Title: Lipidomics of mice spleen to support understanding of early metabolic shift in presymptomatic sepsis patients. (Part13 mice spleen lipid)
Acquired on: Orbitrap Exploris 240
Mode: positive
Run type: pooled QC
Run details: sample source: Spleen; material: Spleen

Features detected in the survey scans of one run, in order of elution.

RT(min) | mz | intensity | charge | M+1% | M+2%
8.05 | 231.071 | 4.0e6 | - | - | -
8.05 | 361.025 | 2.9e6 | - | - | -
8.05 | 431.086 | 2.2e6 | - | - | -
8.05 | 231.820 | 2.2e6 | - | - | -
8.05 | 231.563 | 2.2e6 | - | - | -
8.05 | 357.067 | 2.1e6 | - | - | -
8.05 | 231.442 | 1.9e6 | - | - | -
8.06 | 653.125 | 6.8e6 | - | - | -
8.06 | 702.212 | 3.8e6 | - | - | -
8.06 | 223.064 | 2.8e6 | - | - | -
8.06 | 231.571 | 2.5e6 | - | - | -
8.06 | 248.059 | 2.3e6 | - | - | -
8.06 | 519.139 | 2.3e6 | - | - | -
8.06 | 231.064 | 2.1e6 | - | - | -
8.06 | 270.975 | 1.7e6 | - | - | -
8.07 | 817.213 | 6.2e6 | - | - | -
8.07 | 833.224 | 6.0e6 | - | - | -
8.07 | 308.026 | 3.7e6 | - | - | -
8.07 | 932.217 | 3.2e6 | 1 | 65 | -
8.07 | 341.018 | 2.2e6 | - | - | -
8.07 | 704.211 | 1.9e6 | - | - | -
8.08 | 356.070 | 4.5e6 | - | - | -
8.08 | 655.123 | 3.0e6 | - | - | -
8.09 | 654.125 | 3.7e6 | - | - | -
8.09 | 301.059 | 1.8e6 | - | - | -
8.09 | 554.176 | 1.4e6 | - | - | -
8.10 | 834.224 | 5.2e6 | 1 | 71 | -
8.10 | 912.216 | 2.9e6 | - | - | -
8.10 | 906.313 | 2.3e6 | 1 | 64 | -
8.10 | 892.295 | 1.4e6 | - | - | -
8.11 | 910.218 | 3.5e6 | - | - | -
8.11 | 703.213 | 1.8e6 | - | - | -
8.12 | 463.131 | 1.2e6 | - | - | -
8.13 | 746.259 | 8.8e5 | - | - | -
8.15 | 834.600 | 1.7e6 | - | - | -
8.15 | 796.584 | 1.7e6 | - | - | -
8.15 | 794.601 | 8.4e5 | - | - | -
8.15 | 923.310 | 6.8e5 | - | - | -
8.15 | 861.235 | 5.3e5 | - | - | -
8.16 | 860.185 | 4.9e6 | 1 | 56 | 23
8.16 | 899.275 | 1.2e6 | - | - | -
8.16 | 745.261 | 1.1e6 | - | - | -
8.18 | 752.607 | 4.4e6 | - | - | -
8.18 | 745.152 | 3.6e6 | 1 | 77 | 75
8.18 | 820.613 | 2.0e6 | - | - | -
8.19 | 878.242 | 3.1e6 | 1 | 68 | -
8.19 | 809.588 | 2.2e6 | - | - | -
8.19 | 692.558 | 2.1e6 | 1 | 57 | -
8.19 | 822.191 | 1.3e6 | - | - | -
8.19 | 555.177 | 8.0e5 | - | - | -
8.19 | 763.195 | 6.9e5 | - | - | -
8.20 | 866.246 | 1.8e6 | 1 | 61 | 71
8.20 | 670.242 | 7.8e5 | - | - | -
8.21 | 746.570 | 5.7e6 | - | - | -
8.21 | 761.201 | 1.7e6 | - | - | -
8.21 | 1002.268 | 7.8e5 | - | - | -
8.21 | 705.213 | 7.4e5 | - | - | -
8.21 | 732.552 | 6.8e5 | - | - | -
8.22 | 760.576 | 7.4e5 | - | - | -
8.22 | 1000.271 | 6.7e5 | 1 | 91 | -
8.22 | 807.570 | 5.3e5 | - | - | -
8.23 | 1220.199 | 3.0e6 | 1 | 116 | 109
8.23 | 792.550 | 1.2e6 | 1 | 52 | -
8.23 | 1206.181 | 5.4e5 | 1 | 114 | 98
8.24 | 1164.137 | 5.5e6 | 1 | 107 | -
8.24 | 747.573 | 2.5e6 | - | - | -
8.24 | 1192.167 | 1.3e6 | - | - | -
8.25 | 1223.199 | 2.3e6 | 1 | 74 | 44
8.25 | 788.555 | 5.0e5 | - | - | -
8.27 | 1193.168 | 1.5e6 | 1 | 99 | 69
8.27 | 759.207 | 5.3e5 | - | - | -
8.28 | 1104.170 | 4.2e6 | 1 | 106 | -
8.28 | 797.162 | 1.2e6 | 1 | 72 | 69
8.28 | 984.236 | 9.4e5 | - | - | -
8.28 | 806.567 | 7.4e5 | - | - | -
8.28 | 802.248 | 5.4e5 | 1 | 50 | -
8.28 | 1209.181 | 4.8e5 | - | - | -
8.29 | 770.509 | 1.7e6 | 1 | 44 | -
8.29 | 987.218 | 1.3e6 | 1 | 90 | 60
8.29 | 1160.232 | 1.1e6 | 1 | 115 | -
8.29 | 985.236 | 9.6e5 | - | - | -
8.29 | 782.188 | 8.7e5 | - | - | -
8.29 | 941.285 | 7.6e5 | 1 | 56 | -
8.29 | 722.273 | 7.6e5 | 1 | 69 | 46
8.29 | 821.616 | 7.2e5 | 1 | 65 | -
8.29 | 1015.248 | 6.4e5 | 1 | 90 | 55
8.29 | 1042.280 | 5.7e5 | - | - | -
8.29 | 834.294 | 5.3e5 | - | - | -
8.29 | 1044.278 | 5.1e5 | - | - | -
8.31 | 1133.202 | 1.2e6 | 1 | 60 | 50
8.31 | 821.278 | 1.1e6 | - | - | -
8.31 | 1132.201 | 8.6e5 | - | - | -
8.31 | 1014.247 | 5.6e5 | - | - | -
8.31 | 786.476 | 5.4e5 | 1 | 70 | 33
8.33 | 832.294 | 8.9e5 | 1 | 81 | -
8.33 | 783.188 | 6.1e5 | - | - | -
8.33 | 990.214 | 5.1e5 | - | - | -
8.33 | 669.155 | 4.7e5 | - | - | -
8.34 | 966.279 | 1.8e6 | 1 | 78 | -
8.34 | 986.220 | 1.6e6 | - | - | -
8.34 | 781.187 | 1.2e6 | - | - | -
8.35 | 1043.279 | 5.1e5 | - | - | -
8.36 | 968.259 | 2.3e6 | 1 | 79 | 73
8.37 | 728.266 | 1.1e6 | 1 | 74 | 48
8.37 | 954.244 | 5.6e5 | 1 | 86 | 76
8.37 | 917.152 | 4.9e5 | 1 | 76 | 79
8.38 | 804.225 | 8.2e5 | 1 | 71 | 74
8.39 | 940.229 | 1.3e6 | 1 | 94 | -
8.39 | 860.617 | 6.6e5 | 1 | 52 | -
8.40 | 865.231 | 8.1e5 | 1 | 77 | 48
8.41 | 224.128 | 9.9e5 | - | - | -
8.44 | 836.197 | 2.0e6 | - | - | -
8.44 | 837.198 | 1.7e6 | 1 | 82 | 41
8.44 | 864.230 | 8.5e5 | - | - | -
8.45 | 797.588 | 1.9e6 | 1 | 32 | -
8.46 | 778.538 | 5.9e5 | 1 | 54 | 24
8.47 | 814.560 | 2.3e6 | 1 | 51 | 17
8.47 | 792.553 | 1.2e6 | 1 | 46 | 12
8.47 | 838.559 | 8.0e5 | 1 | 54 | 19
8.48 | 742.538 | 5.2e6 | 1 | 45 | 13
8.48 | 796.585 | 4.1e6 | - | - | -
8.48 | 702.212 | 1.7e6 | 1 | 66 | 58
8.50 | 718.575 | 3.4e6 | 1 | 47 | 12
8.51 | 1028.224 | 4.9e5 | - | - | -
8.52 | 774.543 | 7.0e6 | 1 | 47 | 14
8.52 | 1044.204 | 1.6e6 | 1 | 97 | 95
8.57 | 1062.217 | 8.3e5 | 1 | 89 | 88
8.58 | 596.169 | 3.7e6 | 1 | 61 | 43
8.59 | 822.600 | 7.5e5 | 1 | 49 | -
8.60 | 1120.276 | 4.8e5 | - | - | -
8.63 | 724.527 | 5.0e5 | 1 | 54 | -
8.64 | 742.575 | 8.9e5 | 1 | 42 | -
8.66 | 790.572 | 6.5e5 | 1 | 63 | -
8.69 | 982.185 | 5.8e6 | 1 | 90 | 82
8.69 | 1010.216 | 5.6e6 | 1 | 86 | 86
8.69 | 996.200 | 2.9e6 | 1 | 90 | 82
8.69 | 975.083 | 1.4e6 | 1 | 86 | 87
8.70 | 910.218 | 4.3e6 | 1 | 81 | 73
8.70 | 750.543 | 1.9e6 | 1 | 61 | 18
8.70 | 914.215 | 9.4e5 | - | - | -
8.70 | 890.233 | 6.8e5 | - | - | -
8.70 | 941.246 | 5.7e5 | - | - | -
8.70 | 931.149 | 4.9e5 | 1 | 73 | -
8.70 | 1166.135 | 4.8e5 | - | - | -
8.70 | 961.100 | 4.7e5 | 1 | 76 | 34
8.71 | 1074.287 | 2.7e6 | 1 | 101 | 98
8.71 | 875.182 | 2.6e6 | 1 | 76 | 71
8.71 | 728.266 | 1.4e6 | 1 | 70 | 48
8.71 | 938.248 | 1.1e6 | 1 | 88 | 76
8.71 | 895.281 | 4.9e5 | - | - | -
8.72 | 889.233 | 7.0e5 | - | - | -
8.74 | 853.232 | 2.2e6 | 1 | 82 | 41
8.74 | 913.217 | 1.8e6 | - | - | -
8.74 | 891.232 | 4.8e5 | 1 | 54 | -
8.77 | 880.261 | 1.5e6 | 1 | 81 | 73
8.77 | 908.294 | 7.0e5 | - | - | -
8.81 | 711.566 | 5.5e5 | 1 | 43 | -
8.82 | 772.585 | 3.0e6 | 1 | 48 | 11
8.84 | 760.200 | 2.2e6 | 1 | 70 | 50
8.84 | 766.537 | 1.2e6 | - | - | -
8.84 | 932.622 | 4.9e5 | 1 | 54 | 21
8.85 | 1148.305 | 1.4e6 | 1 | 110 | -
8.85 | 768.553 | 5.4e5 | - | - | -
8.88 | 767.540 | 6.2e5 | - | - | -
8.89 | 742.538 | 1.3e6 | 1 | 52 | -
8.90 | 776.559 | 1.0e6 | - | - | -
8.92 | 986.235 | 9.8e5 | - | - | -
8.92 | 940.228 | 7.0e5 | - | - | -
8.92 | 1128.099 | 5.1e5 | - | - | -
8.92 | 1087.143 | 5.0e5 | - | - | -
8.92 | 800.559 | 4.9e5 | 1 | 69 | -
8.92 | 968.255 | 4.8e5 | 1 | 85 | 76
8.93 | 1146.217 | 2.2e6 | 1 | 97 | 103
8.93 | 797.616 | 1.7e6 | - | - | -
8.93 | 816.588 | 1.5e6 | - | - | -
8.93 | 912.199 | 1.2e6 | - | - | -
8.93 | 1239.156 | 5.3e5 | 1 | 112 | 73
8.93 | 1131.185 | 5.0e5 | - | - | -
8.94 | 1132.201 | 4.5e6 | 1 | 104 | 107
8.94 | 984.238 | 9.4e5 | - | - | -
8.94 | 942.228 | 6.3e5 | 1 | 43 | 26
8.94 | 1088.145 | 5.7e5 | 1 | 88 | 77
8.94 | 768.494 | 5.3e5 | 1 | 52 | -
8.94 | 915.197 | 4.8e5 | 1 | 55 | -
8.95 | 762.476 | 1.0e6 | 1 | 45 | 15
8.95 | 1126.101 | 6.8e5 | 1 | 101 | -
8.95 | 1125.100 | 5.8e5 | - | - | -
8.96 | 746.509 | 2.8e6 | 1 | 48 | -
8.96 | 817.590 | 8.3e5 | - | - | -
8.96 | 830.462 | 4.8e5 | 1 | 59 | -
8.97 | 820.621 | 3.4e6 | 1 | 60 | -
8.97 | 886.632 | 1.9e6 | 1 | 60 | 22
8.97 | 1448.049 | 1.4e6 | 1 | 86 | 40
8.97 | 798.600 | 8.8e5 | 1 | 51 | 18
9.00 | 832.583 | 1.3e6 | 1 | 57 | -
9.01 | 1104.258 | 6.7e5 | - | - | -
9.03 | 1072.235 | 2.0e6 | - | - | -
9.03 | 1087.252 | 7.4e5 | 1 | 87 | 57
9.03 | 972.295 | 5.2e5 | - | - | -
9.04 | 1074.227 | 1.8e6 | - | - | -
